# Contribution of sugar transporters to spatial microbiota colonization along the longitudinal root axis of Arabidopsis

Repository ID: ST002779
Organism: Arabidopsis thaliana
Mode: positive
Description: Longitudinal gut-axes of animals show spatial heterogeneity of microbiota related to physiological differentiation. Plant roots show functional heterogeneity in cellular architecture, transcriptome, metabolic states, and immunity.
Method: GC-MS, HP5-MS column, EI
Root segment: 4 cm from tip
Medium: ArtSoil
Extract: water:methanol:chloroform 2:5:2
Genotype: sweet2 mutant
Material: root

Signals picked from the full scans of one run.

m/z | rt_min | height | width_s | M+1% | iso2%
254.0 | 12.04 | 2.9e3 | 2 | - | -
179.0 | 12.04 | 2.1e3 | 1 | - | -
210.9 | 12.04 | 2.0e3 | 5 | 23 | -
328.1 | 12.04 | 1.4e3 | 2 | - | -
295.1 | 12.06 | 2.0e3 | 2 | - | -
310.1 | 12.06 | 1.8e3 | 2 | - | -
244.0 | 12.06 | 1.3e3 | 3 | - | -
217.1 | 12.08 | 3.5e3 | 2 | - | -
159.0 | 12.12 | 1.2e3 | 2 | - | -
70.0 | 12.13 | 2.1e3 | 3 | - | -
142.0 | 12.13 | 3.6e3 | 2 | - | -
101.0 | 12.17 | 2.3e3 | 4 | - | -
174.0 | 12.17 | 1.9e3 | 2 | - | -
129.0 | 12.17 | 8.2e3 | 2 | - | -
258.1 | 12.17 | 4.1e3 | 2 | 24 | 14
113.0 | 12.17 | 1.9e3 | 3 | - | -
114.0 | 12.17 | 1.8e3 | 2 | - | -
84.1 | 12.18 | 9.0e3 | 2 | - | -
100.0 | 12.18 | 5.6e3 | 2 | - | -
204.0 | 12.18 | 3.7e3 | 2 | - | -
221.0 | 12.18 | 2.4e3 | 2 | 23 | -
140.0 | 12.18 | 2.3e3 | 2 | - | -
245.1 | 12.18 | 2.3e3 | 2 | - | -
274.1 | 12.18 | 1.6e3 | 2 | 29 | -
219.0 | 12.18 | 1.5e3 | 2 | - | -
203.0 | 12.18 | 1.4e3 | 2 | - | -
364.1 | 12.18 | 1.4e3 | 2 | 32 | -
98.0 | 12.18 | 1.2e3 | 2 | - | -
348.1 | 12.18 | 8.4e3 | 2 | 32 | 16
218.1 | 12.18 | 5.6e3 | 2 | - | -
363.1 | 12.18 | 3.5e3 | 2 | - | -
202.1 | 12.18 | 1.4e3 | 2 | - | -
202.0 | 12.18 | 1.3e3 | 2 | - | -
320.1 | 12.18 | 1.3e3 | 2 | - | -
255.0 | 12.19 | 1.4e3 | 2 | 25 | -
217.1 | 12.19 | 2.4e3 | 2 | - | -
263.1 | 12.22 | 1.7e3 | 2 | - | -
268.0 | 12.22 | 1.8e3 | 1 | - | -
267.0 | 12.23 | 5.5e3 | 2 | - | -
223.1 | 12.23 | 4.2e3 | 2 | 25 | -
193.0 | 12.23 | 2.9e3 | 2 | 21 | -
66.9 | 12.23 | 1.8e3 | 7 | - | -
262.1 | 12.23 | 5.2e3 | 2 | - | -
282.1 | 12.23 | 1.4e3 | 2 | - | -
129.0 | 12.25 | 2.6e3 | 2 | - | -
116.0 | 12.25 | 1.9e3 | 4 | - | -
217.1 | 12.25 | 2.4e3 | 2 | - | -
275.1 | 12.25 | 1.4e3 | 2 | - | -
96.0 | 12.27 | 1.8e3 | 7 | - | -
218.0 | 12.27 | 7.1e3 | 2 | 25 | 10
192.1 | 12.27 | 5.0e3 | 2 | - | -
109.9 | 12.28 | 1.8e3 | 3 | - | -
231.0 | 12.30 | 1.7e3 | 2 | - | -
180.0 | 12.32 | 1.3e3 | 2 | - | -
188.0 | 12.33 | 2.9e3 | 2 | - | -
217.1 | 12.34 | 1.9e3 | 3 | - | -
216.0 | 12.34 | 1.3e3 | 2 | - | -
89.0 | 12.34 | 2.4e3 | 2 | - | -
333.0 | 12.34 | 1.6e3 | 2 | 31 | -
204.0 | 12.35 | 1.8e3 | 2 | - | -
175.1 | 12.35 | 3.7e3 | 2 | - | -
86.0 | 12.35 | 2.6e3 | 3 | - | -
286.1 | 12.35 | 1.5e3 | 2 | - | -
176.0 | 12.35 | 1.4e3 | 2 | - | -
197.0 | 12.35 | 2.9e3 | 2 | - | -
397.2 | 12.37 | 5.9e3 | 2 | 31 | 13
377.1 | 12.37 | 4.9e3 | 2 | 20 | -
110.0 | 12.37 | 1.5e3 | 3 | - | -
285.0 | 12.37 | 1.2e3 | 2 | - | -
84.0 | 12.37 | 2.7e3 | 3 | - | -
95.0 | 12.38 | 1.2e3 | 3 | - | -
132.0 | 12.38 | 7.3e3 | 2 | - | -
129.0 | 12.38 | 5.8e3 | 2 | - | -
145.0 | 12.38 | 3.8e3 | 2 | - | -
146.1 | 12.38 | 3.0e3 | 1 | - | -
66.9 | 12.38 | 2.0e3 | 14 | - | -
214.2 | 12.44 | 1.0e4 | 2 | 19 | 5
116.0 | 12.44 | 3.1e3 | 2 | - | -
218.0 | 12.44 | 1.3e3 | 2 | - | -
323.1 | 12.44 | 1.9e3 | 2 | 36 | -
189.0 | 12.46 | 1.6e3 | 2 | - | -
222.0 | 12.46 | 1.5e3 | 2 | - | -
221.0 | 12.46 | 5.4e3 | 2 | - | -
295.0 | 12.46 | 1.2e3 | 2 | - | -
281.0 | 12.47 | 2.8e3 | 5 | - | -
340.9 | 12.47 | 2.2e3 | 2 | 28 | -
326.9 | 12.47 | 1.5e3 | 5 | - | -
591.2 | 12.47 | 1.2e3 | 2 | 58 | -
271.0 | 12.48 | 1.8e3 | 2 | 21 | 17
355.0 | 12.50 | 4.2e3 | 2 | 38 | 24
231.1 | 12.50 | 2.2e3 | 2 | 26 | -
400.9 | 12.50 | 1.5e3 | 2 | 36 | -
245.1 | 12.50 | 5.6e3 | 2 | 23 | 16
205.0 | 12.50 | 1.6e3 | 2 | - | -
217.1 | 12.55 | 2.0e3 | 3 | - | -
307.1 | 12.63 | 1.7e3 | 2 | - | -
217.1 | 12.64 | 7.8e3 | 2 | - | -
275.1 | 12.64 | 1.5e3 | 2 | - | -
205.0 | 12.64 | 1.2e3 | 4 | - | -
245.1 | 12.65 | 2.7e3 | 4 | - | -
333.1 | 12.66 | 2.4e3 | 2 | 36 | -
102.0 | 12.66 | 1.9e3 | 3 | - | -
100.0 | 12.67 | 6.5e3 | 2 | - | -
202.0 | 12.67 | 5.1e3 | 2 | - | -
258.1 | 12.67 | 3.8e3 | 2 | - | -
189.0 | 12.67 | 3.7e3 | 2 | - | -
159.0 | 12.67 | 3.7e3 | 2 | - | -
115.0 | 12.67 | 3.5e3 | 3 | - | -
130.0 | 12.67 | 3.3e3 | 3 | - | -
118.0 | 12.67 | 3.3e3 | 2 | - | -
215.1 | 12.67 | 2.7e3 | 2 | - | -
128.0 | 12.67 | 2.3e3 | 3 | - | -
129.0 | 12.67 | 2.1e3 | 4 | - | -
204.0 | 12.67 | 2.1e3 | 3 | - | -
203.0 | 12.67 | 1.9e3 | 2 | - | -
246.0 | 12.67 | 1.9e3 | 2 | - | -
114.0 | 12.67 | 1.8e3 | 2 | - | -
216.0 | 12.67 | 1.7e3 | 2 | - | -
144.0 | 12.67 | 1.4e3 | 2 | - | -
259.0 | 12.67 | 1.4e3 | 2 | - | -
172.0 | 12.67 | 1.4e3 | 2 | - | -
74.0 | 12.67 | 7.2e3 | 2 | - | -
218.1 | 12.67 | 5.9e3 | 2 | - | -
213.1 | 12.67 | 3.1e3 | 2 | - | -
190.1 | 12.67 | 2.5e3 | 2 | - | -
243.0 | 12.67 | 2.0e3 | 2 | - | -
219.1 | 12.67 | 1.8e3 | 2 | - | -
348.1 | 12.67 | 1.7e3 | 2 | 37 | 21
98.0 | 12.67 | 1.3e3 | 2 | - | -
336.1 | 12.67 | 1.2e3 | 2 | - | -
169.0 | 12.67 | 1.2e3 | 2 | - | -
84.0 | 12.67 | 1.7e3 | 3 | - | -
174.0 | 12.67 | 1.3e3 | 2 | - | -
271.0 | 12.68 | 3.9e3 | 2 | 29 | 24
305.1 | 12.68 | 2.3e3 | 2 | - | -
408.2 | 12.68 | 1.4e3 | 2 | 43 | 27
307.1 | 12.68 | 2.0e3 | 3 | - | -
221.0 | 12.69 | 1.7e3 | 6 | - | -
174.1 | 12.75 | 5.0e3 | 2 | - | -
71.0 | 12.79 | 2.8e3 | 3 | - | -
276.1 | 12.81 | 2.3e3 | 2 | - | -
262.1 | 12.81 | 1.8e3 | 2 | - | -
160.0 | 12.82 | 3.2e3 | 2 | - | -
206.1 | 12.82 | 1.3e3 | 3 | - | -
190.0 | 12.82 | 1.7e3 | 2 | - | -
205.1 | 12.82 | 4.3e3 | 2 | - | -
277.1 | 12.82 | 3.2e3 | 3 | - | -
89.0 | 12.82 | 2.7e3 | 3 | - | -
233.1 | 12.82 | 2.1e3 | 2 | - | -
161.0 | 12.82 | 1.2e3 | 4 | - | -
95.0 | 12.82 | 1.3e3 | 3 | - | -
189.0 | 12.83 | 5.5e3 | 2 | - | -
191.0 | 12.83 | 2.9e3 | 4 | - | -
138.0 | 12.83 | 1.4e3 | 2 | - | -
129.0 | 12.83 | 3.4e3 | 4 | - | -
187.1 | 12.83 | 2.5e3 | 2 | - | -
169.0 | 12.83 | 2.2e3 | 2 | - | -
239.0 | 12.83 | 1.4e3 | 1 | - | -
303.1 | 12.83 | 1.7e3 | 2 | - | -
416.1 | 12.83 | 1.7e3 | 1 | 41 | 23
204.1 | 12.84 | 4.3e3 | 3 | - | -
157.1 | 12.85 | 4.9e3 | 2 | - | -
158.0 | 12.85 | 3.6e3 | 2 | - | -
84.0 | 12.86 | 6.0e3 | 2 | - | -
83.1 | 12.86 | 5.3e3 | 2 | - | -
90.0 | 12.86 | 4.5e3 | 2 | - | -
116.0 | 12.86 | 4.3e3 | 2 | - | -
229.1 | 12.86 | 3.5e3 | 2 | - | -
139.0 | 12.86 | 1.7e3 | 4 | - | -
172.1 | 12.86 | 1.5e3 | 2 | - | -
142.0 | 12.86 | 1.3e3 | 2 | - | -
275.1 | 12.86 | 2.2e3 | 2 | - | -
230.0 | 12.86 | 1.6e3 | 2 | - | -
140.0 | 12.86 | 1.4e3 | 2 | - | -
243.0 | 12.86 | 1.4e3 | 2 | - | -
220.0 | 12.87 | 1.4e3 | 2 | - | -
170.0 | 12.88 | 1.2e3 | 2 | - | -
66.9 | 12.89 | 1.8e3 | 6 | - | -
255.0 | 12.89 | 1.2e3 | 2 | - | -
199.1 | 12.90 | 5.5e3 | 2 | 21 | -
166.0 | 12.90 | 2.7e3 | 2 | - | -
181.0 | 12.90 | 1.5e3 | 2 | - | -
128.0 | 12.90 | 2.6e3 | 3 | - | -
224.0 | 12.90 | 1.2e3 | 2 | - | -
203.0 | 12.91 | 1.4e3 | 3 | - | -
221.1 | 12.91 | 5.8e3 | 3 | - | -
129.0 | 12.91 | 5.8e3 | 2 | - | -
146.1 | 12.91 | 2.8e3 | 2 | - | -
288.1 | 12.91 | 1.7e3 | 2 | 28 | -
110.0 | 12.91 | 1.4e3 | 3 | - | -
145.0 | 12.91 | 3.2e3 | 2 | - | -
165.0 | 12.91 | 2.4e3 | 2 | - | -
261.1 | 12.91 | 1.9e3 | 2 | 28 | -
306.1 | 12.91 | 1.9e3 | 1 | - | -
219.0 | 12.92 | 1.5e3 | 2 | - | -
307.1 | 12.92 | 1.3e3 | 1 | 33 | 19
272.1 | 12.92 | 1.3e3 | 2 | - | -
275.1 | 12.92 | 4.8e3 | 2 | 31 | -
222.1 | 12.92 | 1.5e3 | 3 | - | -
171.0 | 12.92 | 1.2e3 | 3 | - | -
